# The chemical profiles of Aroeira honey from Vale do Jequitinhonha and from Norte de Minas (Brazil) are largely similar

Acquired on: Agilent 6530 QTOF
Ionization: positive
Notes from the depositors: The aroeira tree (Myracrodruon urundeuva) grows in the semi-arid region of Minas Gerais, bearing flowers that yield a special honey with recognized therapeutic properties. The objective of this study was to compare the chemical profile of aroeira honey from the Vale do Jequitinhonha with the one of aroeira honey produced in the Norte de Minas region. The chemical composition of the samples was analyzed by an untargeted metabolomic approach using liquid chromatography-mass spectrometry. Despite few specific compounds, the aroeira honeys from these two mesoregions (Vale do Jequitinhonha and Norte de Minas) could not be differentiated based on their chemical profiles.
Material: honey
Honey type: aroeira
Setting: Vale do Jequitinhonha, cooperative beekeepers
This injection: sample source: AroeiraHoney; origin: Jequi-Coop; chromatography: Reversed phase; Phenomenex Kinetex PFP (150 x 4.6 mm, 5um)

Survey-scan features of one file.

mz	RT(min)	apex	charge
110.013	2.40	1.8e3	-
428.175	2.40	1.6e3	-
156.958	2.40	1.6e3	-
597.111	2.40	1.5e3	-
277.050	2.40	1.4e3	-
106.050	2.40	1.4e3	-
399.087	2.40	1.2e3	-
387.039	2.40	1.2e3	-
222.095	2.40	1.1e3	-
295.062	2.40	1.1e3	-
440.177	2.40	1.0e3	-
113.004	2.40	9.8e2	-
268.103	2.41	3.5e3	-
759.162	2.41	2.4e3	-
265.089	2.41	2.2e3	-
433.020	2.41	2.1e3	-
449.002	2.41	2.1e3	-
172.062	2.41	2.1e3	-
245.054	2.41	2.1e3	-
316.103	2.41	1.9e3	-
462.173	2.41	1.8e3	-
280.062	2.41	1.7e3	-
495.021	2.41	1.7e3	-
118.050	2.41	1.5e3	-
426.160	2.41	1.2e3	-
729.158	2.42	3.4e3	-
361.083	2.42	2.9e3	-
264.076	2.42	2.9e3	-
559.096	2.42	2.9e3	-
263.072	2.42	2.9e3	-
132.064	2.42	2.8e3	-
526.164	2.42	2.5e3	-
525.666	2.42	2.2e3	-
312.133	2.42	2.1e3	-
738.150	2.42	1.9e3	-
349.069	2.42	1.5e3	-
499.075	2.42	1.5e3	-
294.119	2.43	3.4e3	-
532.138	2.43	2.6e3	2
622.169	2.43	2.6e3	-
301.124	2.43	2.1e3	-
270.065	2.43	1.9e3	-
703.194	2.43	1.7e3	-
183.052	2.43	1.6e3	-
167.026	2.43	1.3e3	-
858.264	2.43	1.2e3	-
871.251	2.43	1.1e3	-
1028.317	2.43	1.1e3	-
384.125	2.43	1.1e3	-
857.762	2.44	3.0e3	-
140.986	2.44	2.3e3	-
295.117	2.44	1.9e3	-
613.162	2.44	1.7e3	-
272.968	2.44	1.5e3	-
865.748	2.44	1.2e3	2
648.232	2.44	9.1e2	-
430.156	2.45	3.1e3	-
221.035	2.45	3.0e3	-
280.049	2.45	1.8e3	-
1019.813	2.45	1.5e3	-
384.081	2.45	1.4e3	-
939.287	2.45	1.2e3	-
946.275	2.45	1.2e3	-
453.029	2.45	1.1e3	-
124.991	2.45	2.9e3	-
848.255	2.45	2.3e3	-
331.112	2.45	1.8e3	-
184.060	2.45	1.3e3	-
168.067	2.45	1.1e3	-
122.012	2.45	9.0e2	-
129.054	2.46	3.4e3	-
114.056	2.46	3.4e3	-
182.996	2.46	3.3e3	-
245.114	2.46	3.0e3	-
102.092	2.46	3.0e3	-
152.024	2.46	2.3e3	-
278.088	2.46	2.3e3	-
142.051	2.46	2.2e3	-
487.176	2.46	2.1e3	-
170.081	2.46	1.4e3	-
677.198	2.46	1.3e3	-
263.124	2.46	1.3e3	-
545.131	2.46	1.3e3	-
849.246	2.46	1.1e3	-
107.050	2.47	3.2e3	-
113.024	2.47	2.7e3	-
185.041	2.47	2.6e3	-
213.083	2.47	2.6e3	-
137.022	2.47	2.5e3	-
152.986	2.47	2.5e3	-
349.130	2.47	2.2e3	-
515.148	2.47	2.1e3	-
116.071	2.47	1.8e3	-
434.621	2.47	1.5e3	-
667.249	2.47	1.5e3	-
344.086	2.47	1.4e3	-
153.055	2.48	3.3e3	-
161.063	2.48	3.2e3	-
101.024	2.48	3.1e3	-
311.074	2.48	2.8e3	-
196.062	2.48	2.6e3	-
195.067	2.48	2.5e3	-
649.220	2.48	2.0e3	-
261.098	2.48	1.9e3	-
473.184	2.48	1.9e3	-
307.011	2.48	1.8e3	-
121.059	2.48	1.7e3	-
396.151	2.48	1.6e3	-
103.038	2.48	1.6e3	-
187.061	2.48	1.5e3	-
630.226	2.48	1.5e3	-
345.100	2.48	1.5e3	-
797.232	2.48	1.4e3	-
227.102	2.48	1.4e3	-
148.056	2.48	1.3e3	-
811.269	2.48	1.3e3	-
179.034	2.48	1.2e3	-
379.036	2.48	1.1e3	-
189.055	2.49	3.1e3	-
119.050	2.49	2.6e3	-
489.100	2.49	2.5e3	-
243.087	2.49	2.3e3	-
195.064	2.49	2.2e3	-
117.056	2.49	2.0e3	-
175.039	2.49	1.8e3	-
101.007	2.49	1.5e3	-
1063.333	2.49	1.2e3	-
120.064	2.49	1.1e3	-
197.080	2.49	1.1e3	-
167.071	2.49	1.0e3	-
775.249	2.49	8.8e2	-
435.142	2.50	3.3e3	-
147.046	2.50	3.3e3	-
757.239	2.50	3.2e3	1
403.125	2.50	2.9e3	-
121.029	2.50	2.9e3	-
567.192	2.50	2.3e3	-
179.072	2.50	2.2e3	-
729.245	2.50	2.2e3	1
126.056	2.50	2.0e3	-
141.055	2.50	1.9e3	-
143.034	2.50	1.8e3	-
125.060	2.50	1.7e3	-
166.058	2.50	1.5e3	-
217.051	2.50	1.4e3	-
351.108	2.50	1.3e3	-
105.070	2.50	1.2e3	-
565.179	2.50	1.1e3	-
331.062	2.50	1.0e3	-
351.063	2.50	9.1e2	-
290.096	2.51	3.3e3	-
186.077	2.51	2.4e3	-
901.283	2.51	2.4e3	-
183.064	2.51	2.4e3	-
117.054	2.51	2.1e3	-
559.167	2.51	1.9e3	-
322.114	2.51	1.9e3	-
613.192	2.51	1.6e3	-
421.134	2.51	1.4e3	-
198.096	2.51	1.3e3	-
237.083	2.51	1.1e3	-
919.291	2.51	1.1e3	-
453.171	2.51	2.6e3	-
653.190	2.51	1.7e3	-
164.067	2.51	1.3e3	-
280.140	2.51	1.0e3	-
541.152	2.52	2.3e3	-
1643.518	2.52	9.7e2	-
1481.463	2.53	1.5e3	1
1325.399	2.53	1.0e3	-
162.113	2.54	2.7e3	-
1319.411	2.54	2.0e3	1
102.082	2.54	1.8e3	-
264.144	2.54	1.7e3	-
1172.358	2.54	1.3e3	2
100.077	2.54	1.1e3	-
1577.993	2.54	9.7e2	-
1157.360	2.55	3.4e3	1
302.136	2.55	2.3e3	-
303.119	2.55	1.5e3	-
371.083	2.55	1.3e3	-
330.111	2.55	1.2e3	-
1177.357	2.55	1.1e3	-
549.090	2.55	1.1e3	-
1163.352	2.55	1.0e3	-
426.154	2.55	9.6e2	-
1018.286	2.55	9.5e2	2
828.298	2.55	9.4e2	-
1099.324	2.55	9.2e2	-
853.256	2.56	3.0e3	-
1010.307	2.56	1.9e3	2
180.067	2.56	1.3e3	-
1253.389	2.56	1.3e3	2
1001.301	2.56	1.2e3	-
1262.389	2.56	1.1e3	-
1083.340	2.56	9.8e2	-
266.159	2.56	9.7e2	-
1335.417	2.56	8.9e2	-
1100.338	2.56	2.6e3	2
606.188	2.56	2.5e3	2
1175.372	2.56	2.5e3	-
767.229	2.56	2.3e3	2
1181.360	2.56	2.2e3	-
203.099	2.56	1.9e3	-
1091.334	2.56	1.6e3	2
937.272	2.56	1.3e3	-
369.083	2.56	1.2e3	-
674.204	2.56	1.1e3	-
839.251	2.56	1.0e3	-
1335.404	2.56	9.5e2	-
739.160	2.57	3.3e3	-
228.088	2.57	2.9e3	-
289.054	2.57	2.3e3	-
929.281	2.57	2.0e3	2
597.193	2.57	1.7e3	-
856.245	2.57	1.7e3	-
444.165	2.57	1.4e3	-
294.115	2.57	1.3e3	-
1424.441	2.57	1.2e3	-
1343.414	2.57	1.2e3	2
369.030	2.57	1.1e3	-
678.211	2.57	9.5e2	-
687.210	2.58	3.1e3	2
848.256	2.58	2.8e3	-
622.167	2.58	2.7e3	2
166.054	2.58	2.5e3	-
210.077	2.58	2.4e3	-
216.980	2.58	2.4e3	-
414.152	2.58	2.2e3	-
947.282	2.58	2.2e3	-
331.064	2.58	2.1e3	-
293.092	2.58	2.0e3	-
1015.306	2.58	2.0e3	-
129.063	2.58	2.0e3	-
264.078	2.58	1.8e3	-
261.031	2.58	1.7e3	-
280.053	2.58	1.3e3	-
330.118	2.58	1.2e3	-
428.175	2.58	1.1e3	-
445.118	2.58	1.1e3	-
775.719	2.58	1.1e3	-
759.237	2.58	1.1e3	-
648.236	2.58	1.0e3	-
321.051	2.58	9.5e2	-
939.786	2.58	9.2e2	-
532.638	2.59	2.8e3	-
420.161	2.59	2.5e3	-
517.164	2.59	2.4e3	-
298.105	2.59	2.1e3	-
1014.321	2.59	2.0e3	-
1181.867	2.59	1.7e3	2
1027.299	2.59	1.6e3	2
548.148	2.59	1.2e3	-
1352.418	2.59	1.2e3	2
1108.325	2.59	1.1e3	2
531.147	2.59	1.1e3	-
947.780	2.59	9.8e2	-
148.096	2.60	3.5e3	-
778.235	2.60	2.4e3	2
462.171	2.60	2.2e3	-
308.135	2.60	1.5e3	-
1262.889	2.60	1.4e3	2
490.160	2.60	1.4e3	-
854.254	2.60	9.3e2	-
1272.405	2.61	2.4e3	-
536.218	2.61	1.6e3	-
775.217	2.61	1.3e3	-
168.075	2.61	1.1e3	-
487.182	2.61	2.0e3	-
214.082	2.61	1.5e3	-
1289.894	2.61	1.3e3	-
783.726	2.61	1.2e3	-
1481.464	2.61	1.1e3	-
1344.427	2.61	1.0e3	-
458.187	2.62	3.0e3	-
776.341	2.62	1.4e3	-
649.208	2.62	1.3e3	-
1176.372	2.62	9.7e2	-
1288.390	2.63	3.1e3	2
710.202	2.63	2.3e3	-
711.195	2.63	1.1e3	-
1011.831	2.63	1.0e3	-
1035.809	2.64	1.5e3	-
1337.425	2.64	1.3e3	-
162.113	2.64	1.2e3	-
773.108	2.64	1.2e3	-
1532.986	2.64	1.1e3	-
1272.910	2.65	2.0e3	1
1273.410	2.65	1.5e3	-
270.101	2.65	1.4e3	-
506.349	2.65	1.4e3	-
711.145	2.65	1.1e3	-
649.177	2.65	1.0e3	-
1361.428	2.66	3.5e3	2
184.070	2.66	1.8e3	-
1369.415	2.66	1.5e3	2
673.179	2.66	1.3e3	-
531.137	2.66	1.1e3	-
946.273	2.67	3.5e3	2
1101.353	2.67	3.2e3	2
1198.356	2.67	2.8e3	2
1271.395	2.67	2.6e3	2
1442.452	2.67	2.0e3	2
1183.377	2.67	1.6e3	-
901.211	2.67	1.5e3	-
578.220	2.67	1.3e3	-
1353.425	2.67	1.1e3	2
414.151	2.67	3.5e3	-
469.112	2.67	1.9e3	-
1355.435	2.67	1.8e3	-
277.092	2.67	1.8e3	-
238.119	2.67	1.7e3	-
498.067	2.67	1.6e3	-
1279.381	2.67	1.1e3	2
469.174	2.67	9.8e2	-
1523.483	2.67	9.2e2	2
439.054	2.68	3.4e3	-
613.163	2.68	3.3e3	2
439.142	2.68	3.2e3	-
597.187	2.68	3.2e3	2
264.077	2.68	2.9e3	-
1063.265	2.68	2.7e3	1
288.111	2.68	2.5e3	-
248.113	2.68	2.4e3	-
434.119	2.68	2.0e3	-
361.079	2.68	2.0e3	-
307.062	2.68	1.8e3	-
271.043	2.68	1.7e3	-
694.190	2.68	1.6e3	-
270.104	2.68	1.5e3	-
1083.266	2.68	1.3e3	-
275.995	2.68	1.2e3	-
172.097	2.68	1.1e3	-
144.100	2.68	1.1e3	-
1225.315	2.68	1.1e3	-
1193.375	2.68	1.0e3	-
124.078	2.68	9.5e2	-
450.163	2.68	9.3e2	-
101.024	2.68	9.0e2	-
246.134	2.68	8.7e2	-
508.164	2.69	3.1e3	-
398.157	2.69	2.4e3	-
614.175	2.69	2.3e3	2
356.147	2.69	2.3e3	-
346.110	2.69	2.2e3	-
549.094	2.69	2.1e3	-
721.149	2.69	2.1e3	-
236.104	2.69	1.8e3	-
407.104	2.69	1.7e3	-
142.086	2.69	1.7e3	-
254.114	2.69	1.6e3	-
345.104	2.69	1.6e3	-
305.077	2.69	1.5e3	-
558.090	2.69	1.4e3	-
513.119	2.69	1.3e3	-
462.170	2.69	1.3e3	-
757.125	2.69	1.3e3	-
287.124	2.69	1.1e3	-
452.112	2.69	1.1e3	-
114.092	2.69	1.0e3	-
310.140	2.69	1.0e3	-
234.096	2.69	8.8e2	-
394.172	2.70	2.8e3	-
397.043	2.70	2.6e3	-
511.125	2.70	1.8e3	-
264.145	2.70	1.8e3	-
379.033	2.70	1.6e3	-
396.141	2.70	1.4e3	-
648.232	2.70	1.3e3	-
741.153	2.70	1.2e3	-
396.036	2.70	9.3e2	-
122.060	2.70	9.2e2	-
275.063	2.70	8.7e2	-
169.008	2.71	3.5e3	-
337.023	2.71	2.9e3	-
136.040	2.71	1.9e3	-
657.073	2.71	1.5e3	-
369.081	2.71	1.3e3	-
1085.257	2.71	1.2e3	-
885.238	2.71	1.1e3	-
387.040	2.71	1.1e3	-
117.054	2.71	1.1e3	-
146.116	2.71	1.1e3	-
156.102	2.71	1.0e3	-
435.133	2.72	3.2e3	-
307.011	2.72	3.1e3	-
245.051	2.72	2.6e3	-
1047.291	2.72	2.4e3	1
229.029	2.72	2.2e3	-
641.099	2.72	2.0e3	-
354.104	2.72	2.0e3	-
589.129	2.72	2.0e3	-
243.017	2.72	1.8e3	-
423.081	2.72	1.7e3	-
116.047	2.72	1.6e3	-
244.942	2.72	1.6e3	-
205.031	2.72	1.6e3	-
125.046	2.72	1.5e3	-
595.073	2.72	1.2e3	-
739.167	2.72	1.2e3	-
